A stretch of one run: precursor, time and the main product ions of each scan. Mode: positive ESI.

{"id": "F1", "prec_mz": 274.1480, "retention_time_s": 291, "masses": [105.071,123.081,132.080,133.069,150.091,151.093,151.102,161.112,172.115,174.092,193.141,232.170,233.176], "heights": [9,24,13,6,100,5,5,5,4,4,5,56,6]}

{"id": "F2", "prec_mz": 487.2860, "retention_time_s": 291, "masses": [89.059,109.065,109.102,123.081,133.060,133.089,155.106,160.071,175.112,175.124,177.099,193.122,211.134,268.167,293.217,334.220,373.711,402.266,428.254,452.217,469.325,470.304], "heights": [19,13,14,12,12,21,23,13,23,15,81,16,100,11,25,14,13,13,20,16,13,16]}

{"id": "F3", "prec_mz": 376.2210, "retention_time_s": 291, "masses": [112.112,122.105,123.080,132.082,164.106,164.115,192.173,258.160,276.162,289.139,294.170,295.165,318.216,322.219,332.231,340.235,341.222,358.229,358.240,359.152,359.212,359.237], "heights": [35,21,38,33,85,38,20,20,34,20,36,21,20,21,20,38,22,43,100,20,21,40]}

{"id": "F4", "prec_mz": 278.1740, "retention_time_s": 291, "masses": [97.079,121.087,121.094,122.096,134.098,148.113,190.159,197.129,201.048,232.206,233.212,260.202,261.195], "heights": [5,17,12,17,7,19,8,33,28,100,15,39,5]}

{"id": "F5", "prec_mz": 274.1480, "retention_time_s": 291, "masses": [105.070,123.079,132.081,132.087,133.063,148.107,150.092,151.094,157.102,161.108,172.118,193.138,232.170,233.171,257.167], "heights": [5,11,12,5,7,4,100,5,5,5,4,7,56,11,4]}

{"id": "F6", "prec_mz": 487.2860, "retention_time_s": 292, "masses": [89.061,112.117,123.083,149.021,151.110,155.107,175.116,177.101,179.091,193.123,211.130,211.138,293.206,293.228,298.138,397.733,469.275,469.308,470.219,470.263,471.238,487.287], "heights": [45,22,22,24,22,60,33,60,23,30,71,29,37,23,22,23,21,21,29,23,39,100]}

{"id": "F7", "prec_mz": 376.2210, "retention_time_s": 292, "masses": [112.114,122.095,123.080,132.078,137.094,164.106,164.115,193.121,222.153,248.166,260.162,276.151,276.165,277.163,294.170,294.187,295.186,335.154,340.229,358.207,358.240,359.240], "heights": [46,21,25,23,24,49,50,16,16,20,31,16,40,54,31,17,15,24,44,26,100,23]}

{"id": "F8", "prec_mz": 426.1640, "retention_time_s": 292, "masses": [81.068,105.071,112.112,112.119,121.102,123.121,147.116,147.126,165.128,211.141,236.163,267.160,268.165,285.172,310.214,319.140,347.134,408.280,409.245,409.273], "heights": [4,5,16,4,4,6,27,7,27,4,13,100,17,30,5,5,5,6,6,4]}

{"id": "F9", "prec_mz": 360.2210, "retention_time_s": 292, "masses": [109.074,123.081,138.092,148.112,150.128,174.128,178.123,216.172,230.191,232.170,232.202,260.169,261.165,262.148,272.235,278.175,279.130,279.174,315.221,342.239,343.221,343.255], "heights": [8,8,7,14,50,9,8,8,8,12,7,6,7,7,11,100,13,27,7,13,6,6]}

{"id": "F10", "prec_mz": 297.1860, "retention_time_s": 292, "masses": [83.084,88.040,98.024,100.113,100.120,135.119,145.100,145.107,155.116,155.125,160.113,170.118,171.121,180.104,180.138,181.104,197.131,198.150,215.133,215.142,237.191,237.200], "heights": [7,19,47,10,5,5,9,5,13,8,6,100,6,70,58,5,9,34,5,10,7,19]}

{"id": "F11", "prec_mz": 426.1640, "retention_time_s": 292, "masses": [81.069,105.070,109.068,112.111,119.086,123.083,123.121,147.115,153.092,165.130,211.131,236.168,254.176,267.161,268.167,285.170,310.206,319.137,337.162,408.247,408.266,409.270], "heights": [6,6,6,17,6,6,7,21,5,32,9,12,6,100,11,22,12,9,7,7,6,8]}

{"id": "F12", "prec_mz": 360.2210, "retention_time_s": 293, "masses": [101.057,111.087,112.114,134.097,147.123,150.126,150.135,189.134,216.175,228.143,259.105,260.110,260.161,272.243,278.177,279.131,279.169,279.184,342.210,342.249,343.199,343.240], "heights": [10,9,23,13,10,26,36,9,13,9,10,9,8,20,100,10,11,10,14,9,9,12]}

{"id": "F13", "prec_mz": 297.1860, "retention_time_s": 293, "masses": [83.087,88.040,98.024,100.112,100.118,155.119,162.128,169.133,170.118,171.118,180.102,180.139,197.126,198.110,198.149,215.138,237.196], "heights": [9,22,40,9,4,17,5,5,100,4,52,43,6,7,26,7,16]}

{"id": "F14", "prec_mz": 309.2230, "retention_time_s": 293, "masses": [83.089,99.047,100.113,111.045,112.113,113.116,210.150,228.105], "heights": [7,8,13,19,100,6,6,5]}

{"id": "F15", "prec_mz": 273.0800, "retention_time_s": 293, "masses": [105.070,121.095,124.092,128.063,134.097,135.103,148.113,148.123,156.092,157.038,172.091,173.102,174.119,178.090,186.121,191.117,192.131,192.143,213.051,215.157,230.128,256.206], "heights": [39,53,32,37,29,37,32,30,31,32,33,30,61,32,46,100,35,30,38,45,78,31]}

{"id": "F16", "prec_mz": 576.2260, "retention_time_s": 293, "masses": [114.055,127.041,128.077,156.066,174.076,187.063,254.103,300.108,301.117,318.122,319.117], "heights": [100,7,5,8,6,12,9,79,8,44,4]}

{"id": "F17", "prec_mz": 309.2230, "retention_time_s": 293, "masses": [99.044,100.110,100.115,111.044,111.051,112.112,113.116,198.149,210.151], "heights": [10,9,10,17,6,100,4,4,9]}

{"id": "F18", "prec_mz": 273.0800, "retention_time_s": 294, "masses": [121.097,134.095,136.077,137.033,145.101,146.101,148.118,150.094,157.101,158.092,160.113,162.129,172.114,173.115,175.113,183.122,185.118,192.135,192.149,201.130,213.150,260.138], "heights": [49,47,65,39,61,79,68,100,49,88,68,62,56,58,42,41,45,73,47,43,60,48]}

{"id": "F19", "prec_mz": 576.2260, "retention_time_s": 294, "masses": [109.032,114.056,115.058,127.038,128.067,156.069,174.071,174.087,187.057,187.067,219.122,265.181,300.109,301.114,318.121,319.117,412.221,486.284,558.302,558.348,559.274,559.325], "heights": [9,100,6,10,9,5,7,6,6,8,5,5,77,18,51,6,7,6,9,6,8,7]}

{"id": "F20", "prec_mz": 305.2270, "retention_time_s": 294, "masses": [100.115,124.077,126.128,206.155,207.160,223.146,288.196,305.224], "heights": [4,100,11,68,7,4,7,7]}

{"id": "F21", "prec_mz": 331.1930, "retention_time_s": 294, "masses": [69.070,70.073,83.086,84.088,95.087,97.068,97.099,97.105,98.102,105.071,107.085,109.069,111.083,121.104,135.116,231.148,232.139,246.196,249.160,314.202,314.227,331.191], "heights": [90,20,61,20,37,30,23,21,19,25,51,21,100,38,93,22,19,20,26,25,20,24]}

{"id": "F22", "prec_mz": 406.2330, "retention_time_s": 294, "masses": [107.094,112.115,123.084,139.080,193.098,223.179,223.191,236.177,319.145,319.171,324.190,345.207,371.262,388.210,388.234,388.256,388.281,389.154,389.189,389.251,389.283,390.247], "heights": [25,67,19,24,23,100,50,18,16,20,17,19,21,19,34,72,25,21,25,65,25,17]}

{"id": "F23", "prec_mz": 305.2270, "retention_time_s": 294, "masses": [124.076,125.080,126.129,206.154,207.158,223.149,288.235,305.223], "heights": [100,5,13,69,8,5,6,7]}

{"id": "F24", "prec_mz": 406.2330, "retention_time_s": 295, "masses": [112.114,122.097,123.078,137.099,160.119,162.103,176.114,220.139,223.177,223.186,270.154,306.219,319.189,345.173,388.215,388.247,388.288,389.143,389.171,389.192,389.210,389.248], "heights": [72,28,39,30,30,32,56,31,32,46,30,32,44,37,33,100,37,29,28,38,28,46]}

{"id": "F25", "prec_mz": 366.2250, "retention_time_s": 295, "masses": [95.088,109.066,112.112,112.121,113.062,122.101,123.082,124.081,133.102,153.091,157.109,165.112,221.124,234.155,275.221,309.143,309.169,348.251,349.158,349.202,349.253,366.226], "heights": [9,12,100,32,12,8,48,14,9,8,8,8,15,8,15,9,12,15,11,9,8,21]}

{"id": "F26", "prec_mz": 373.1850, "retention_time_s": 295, "masses": [89.059,112.112,132.083,133.090,136.069,136.077,160.115,171.118,173.070,176.146,206.155,210.155,258.158,260.198,291.173,291.189,292.172,350.218,356.214,356.230,365.166,373.184], "heights": [85,86,59,90,73,100,65,54,56,67,52,65,65,73,85,86,87,74,64,97,59,77]}

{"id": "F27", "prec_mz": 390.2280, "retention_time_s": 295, "masses": [112.078,112.107,123.084,123.095,124.113,135.081,151.132,165.108,177.128,178.131,189.134,195.109,260.143,277.129,309.178,332.233,344.230,347.227,372.241,372.254,373.255,390.223], "heights": [15,14,18,14,16,15,23,19,14,22,17,17,15,16,17,18,14,13,16,34,48,100]}

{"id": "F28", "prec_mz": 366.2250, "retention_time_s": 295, "masses": [111.086,112.113,123.082,133.104,149.099,156.138,165.090,175.126,179.107,193.137,238.114,265.139,291.182,305.168,309.132,309.151,309.171,325.150,337.203,348.186,348.241,348.266], "heights": [13,100,63,14,10,10,8,8,9,12,8,8,9,9,11,8,11,12,8,11,20,13]}

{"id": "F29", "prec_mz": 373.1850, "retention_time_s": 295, "masses": [89.061,109.064,112.117,113.065,119.086,121.102,136.077,141.117,149.096,177.123,246.150,273.175,291.165,292.152,292.186,292.206,307.215,316.193,338.216,355.227,356.227,373.181], "heights": [57,67,90,46,57,43,87,41,50,55,46,52,58,42,41,42,58,41,43,53,88,100]}

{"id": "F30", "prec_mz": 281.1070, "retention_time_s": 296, "masses": [77.037,83.085,105.072,109.101,112.079,117.066,119.083,123.117,135.082,145.097,159.116,160.114,161.100,170.108,199.145,223.093,223.133,225.159,235.139,239.168,264.115,264.234], "heights": [34,34,76,54,69,33,51,49,37,39,46,91,50,34,100,39,36,39,53,48,43,62]}

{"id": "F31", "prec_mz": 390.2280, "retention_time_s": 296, "masses": [111.084,112.115,120.079,122.107,123.090,133.100,135.117,162.130,165.141,179.123,189.097,192.110,217.132,258.189,262.137,291.177,333.217,349.166,372.226,372.255,373.248,390.230], "heights": [29,61,23,24,29,30,28,46,27,24,21,22,30,22,22,28,28,23,41,76,38,100]}

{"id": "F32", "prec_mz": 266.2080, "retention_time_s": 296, "masses": [83.087,91.056,95.089,112.113,121.098,123.116,123.124,124.111,124.121,126.124,130.091,147.122,149.134,166.156,166.166,167.149,184.169,202.168,221.202,248.239,249.196,249.248], "heights": [60,13,15,14,16,46,29,18,15,15,11,18,13,27,17,11,25,15,12,100,15,30]}

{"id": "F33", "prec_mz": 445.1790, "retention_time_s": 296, "masses": [333.079,334.084], "heights": [100,6]}

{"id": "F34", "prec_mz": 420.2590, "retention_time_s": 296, "masses": [60.043,60.048,109.102,112.112,123.085,148.115,155.106,160.132,196.125,207.065,212.135,215.136,229.044,229.055,229.143,248.166,319.190,363.066,385.251,402.265,403.259,420.257], "heights": [13,16,17,48,14,16,23,15,14,46,26,14,19,35,100,18,13,16,15,32,41,53]}

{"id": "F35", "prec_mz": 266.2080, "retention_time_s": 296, "masses": [83.086,91.055,91.062,93.069,107.087,109.081,109.104,123.084,123.117,123.126,124.118,149.102,160.127,166.019,166.159,181.070,185.092,208.130,248.238,248.250,249.193,249.238], "heights": [59,21,20,15,16,21,25,19,49,13,16,14,15,14,30,12,48,17,100,26,14,16]}

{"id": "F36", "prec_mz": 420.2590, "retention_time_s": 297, "masses": [60.045,109.106,112.109,123.080,130.050,142.129,155.106,159.122,160.128,196.135,207.060,207.070,229.048,229.144,295.196,306.192,384.252,402.229,402.263,403.228,403.247,403.268], "heights": [7,11,12,12,10,7,16,7,9,15,8,14,29,100,8,10,8,9,19,9,8,10]}

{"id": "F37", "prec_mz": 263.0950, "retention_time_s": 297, "masses": [120.079,122.099,132.083,133.093,134.097,135.106,146.095,147.102,148.116,151.129,163.126,190.125,204.175,208.135,218.192,246.180,246.193], "heights": [6,4,5,5,7,5,4,7,4,5,5,11,8,13,100,21,26]}

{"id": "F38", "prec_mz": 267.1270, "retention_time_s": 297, "masses": [67.058,69.045,81.061,95.090,107.092,119.058,121.084,133.076,139.073,142.124,147.093,175.121,177.096,179.114,185.084,185.090,203.155,209.130,210.069,226.165,231.150,249.193], "heights": [41,29,32,38,62,44,34,33,39,49,49,42,71,39,100,47,48,31,27,35,64,42]}

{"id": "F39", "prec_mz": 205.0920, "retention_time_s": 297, "masses": [79.054,81.075,91.057,93.072,97.065,105.071,109.071,117.069,119.084,123.092,128.064,129.069,129.076,130.078,131.084,143.083,144.094,145.102,154.079,159.119,169.104,187.116], "heights": [21,15,18,23,29,72,24,36,16,33,16,25,41,34,27,19,28,100,18,35,42,23]}

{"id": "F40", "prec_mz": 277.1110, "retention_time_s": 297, "masses": [84.047,95.062,119.086,120.082,121.102,125.103,134.097,135.087,135.099,135.107,146.094,147.101,148.110,166.121,166.131,177.136,195.153,219.106,220.109,232.211,242.190,260.203], "heights": [8,21,12,8,10,10,20,8,10,8,9,9,15,9,8,19,9,32,8,14,9,100]}

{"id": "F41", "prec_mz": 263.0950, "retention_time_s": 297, "masses": [81.072,117.070,120.080,121.091,134.093,136.111,146.098,148.083,148.111,149.091,161.094,161.103,163.122,181.143,190.120,204.167,204.181,208.131,218.191,246.151,246.191,246.224], "heights": [6,5,15,6,6,7,6,5,5,7,6,6,7,5,5,7,7,6,100,7,36,8]}

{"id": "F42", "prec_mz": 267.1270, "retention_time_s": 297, "masses": [69.047,81.074,103.052,109.074,119.085,121.037,121.077,123.087,125.026,133.084,139.075,145.088,149.098,177.087,185.084,191.110,203.155,209.115,231.148,249.154,249.193,260.112], "heights": [87,38,33,70,55,44,40,30,30,100,28,30,44,45,39,36,72,51,57,30,32,33]}

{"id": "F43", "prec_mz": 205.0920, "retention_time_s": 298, "masses": [91.056,97.063,97.069,105.070,109.065,117.071,119.086,128.063,129.066,129.074,130.076,130.084,131.086,141.069,143.085,144.090,144.099,145.103,154.078,159.117,169.100,187.110], "heights": [34,17,18,34,18,32,21,16,16,19,31,20,30,22,23,16,16,100,28,16,31,17]}

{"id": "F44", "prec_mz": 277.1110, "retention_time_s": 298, "masses": [107.075,111.081,120.083,121.076,121.089,121.100,122.095,133.105,134.100,147.104,148.114,161.093,166.125,173.113,177.137,178.125,219.098,231.162,232.175,232.213,242.194,260.202], "heights": [5,8,8,7,11,9,8,7,25,6,10,6,19,6,8,9,18,5,6,12,11,100]}

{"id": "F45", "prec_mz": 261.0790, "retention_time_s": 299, "masses": [77.040,91.054,94.070,107.083,121.085,121.103,122.095,123.084,133.099,134.096,135.081,135.106,145.107,147.091,158.098,161.099,161.108,162.093,162.127,162.136,175.112,188.110], "heights": [43,65,46,59,100,51,83,50,53,82,64,59,50,66,46,75,57,49,52,51,63,54]}

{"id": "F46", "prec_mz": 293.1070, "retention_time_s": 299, "masses": [95.067,105.071,109.076,112.111,123.043,123.080,123.087,124.086,125.063,125.106,135.079,137.096,149.111,150.098,175.128,193.136,194.135,205.121,205.129,211.143,235.179,275.212], "heights": [9,7,7,8,7,9,9,11,7,7,6,9,17,14,7,100,7,12,7,32,6,7]}

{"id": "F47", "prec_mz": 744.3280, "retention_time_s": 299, "masses": [156.077,376.162,726.324,727.327,744.337], "heights": [13,8,100,48,15]}

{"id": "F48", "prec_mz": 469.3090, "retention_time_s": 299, "masses": [100.114,112.115,114.090,114.096,210.148,212.177,213.199,227.183,268.213,268.714,275.200,276.721,323.232,324.769,325.257,329.228,331.748,451.312,452.273,453.255,453.273,469.314], "heights": [26,47,48,42,39,21,15,46,34,27,15,17,14,36,34,13,13,22,47,20,24,100]}

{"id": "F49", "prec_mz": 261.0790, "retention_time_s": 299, "masses": [107.069,107.084,119.089,121.089,122.100,132.081,134.095,135.045,135.110,145.100,147.095,159.116,160.070,161.101,161.114,171.116,173.124,174.096,187.110,190.087,225.134,243.194], "heights": [41,43,50,48,39,44,100,38,67,52,77,55,44,53,57,47,89,46,46,44,40,70]}

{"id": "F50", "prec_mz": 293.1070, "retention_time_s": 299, "masses": [95.058,95.088,96.078,109.071,112.114,123.080,123.090,133.107,147.118,149.108,159.120,175.126,193.131,193.142,194.136,194.155,211.148,248.205,275.126,275.204,276.204,276.227], "heights": [16,18,17,21,22,23,19,18,14,49,14,22,100,77,17,15,71,19,14,28,29,13]}

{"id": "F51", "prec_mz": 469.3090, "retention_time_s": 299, "masses": [112.117,114.091,114.097,130.089,155.131,210.153,211.152,213.201,220.190,227.183,228.165,268.214,268.719,324.755,326.298,434.266,435.241,435.333,452.214,452.273,452.316,453.365], "heights": [52,76,41,22,25,42,26,22,35,26,44,47,40,60,21,20,20,19,22,100,18,18]}

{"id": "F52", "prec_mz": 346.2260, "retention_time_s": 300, "masses": [60.044,60.049,91.055,112.112,115.083,120.083,121.090,125.094,134.097,135.111,142.122,142.131,155.110,196.131,196.140,211.146,246.152,258.226,264.163,265.153,328.233,329.236], "heights": [76,61,44,51,45,60,47,67,57,44,45,66,67,100,53,54,45,52,61,49,83,61]}

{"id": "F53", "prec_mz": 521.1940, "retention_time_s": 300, "masses": [110.072,156.077,157.083,203.082,376.162], "heights": [32,100,6,8,8]}

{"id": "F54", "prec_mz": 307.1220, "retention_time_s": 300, "masses": [83.064,105.075,109.076,111.087,112.112,123.081,134.095,135.085,145.107,160.083,160.122,165.093,168.086,172.117,207.150,225.084,249.110,267.162,289.138,289.234,290.238,290.260], "heights": [35,34,24,24,35,50,31,56,37,34,29,37,24,28,58,73,40,27,26,68,100,29]}

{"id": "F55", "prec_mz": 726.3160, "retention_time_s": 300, "masses": [110.071,120.083,156.077,156.086,157.078,178.123,206.119,220.135,327.131,327.145,376.161,377.160,377.173,390.826,402.145,408.195,521.222,546.249,546.267,708.311,709.324,726.324], "heights": [3,1,15,4,1,1,2,2,2,1,10,1,1,1,1,1,1,1,2,3,1,100]}

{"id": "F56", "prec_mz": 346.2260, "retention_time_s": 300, "masses": [60.043,60.047,97.105,109.104,115.076,123.076,123.085,125.100,130.048,136.113,155.105,174.127,196.135,231.100,232.210,246.155,264.159,265.151,265.165,301.146,328.231,329.228], "heights": [31,35,32,41,30,25,39,42,23,31,34,23,100,23,23,38,36,47,24,23,37,32]}

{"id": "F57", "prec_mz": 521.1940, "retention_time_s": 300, "masses": [110.072,146.060,156.077,157.082,203.082,376.161], "heights": [33,7,100,5,8,11]}

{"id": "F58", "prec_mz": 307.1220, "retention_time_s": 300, "masses": [83.065,105.071,109.064,110.101,123.076,135.088,160.112,163.072,207.147,219.135,219.154,225.079,225.163,226.084,236.115,246.187,249.110,267.152,267.166,281.168,289.236,290.246], "heights": [33,34,41,49,63,75,68,38,56,44,35,65,37,40,37,56,38,37,42,45,100,58]}

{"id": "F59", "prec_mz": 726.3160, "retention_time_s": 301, "masses": [110.071,120.083,120.093,149.095,156.078,206.119,220.137,319.140,327.134,376.161,377.165,402.141,521.215,543.261,546.260,708.318,708.364,726.325], "heights": [4,2,1,1,16,3,2,2,6,11,2,1,1,1,3,4,1,100]}

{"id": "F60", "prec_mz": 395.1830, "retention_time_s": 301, "masses": [112.112,123.080,144.074,165.114,193.082,193.091,205.140,209.080,251.127,267.120,284.197,289.182,307.188,333.207,337.168,350.274,359.187,377.183,377.203,377.286,378.222,378.273], "heights": [64,13,12,17,18,16,14,14,73,23,18,25,100,13,21,14,14,23,22,15,12,13]}

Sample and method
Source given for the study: cover crops
Preparation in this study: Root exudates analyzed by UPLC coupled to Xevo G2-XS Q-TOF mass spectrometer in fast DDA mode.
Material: root exudate
Title: CoverCrop RootExudates LCMS/MS DDA
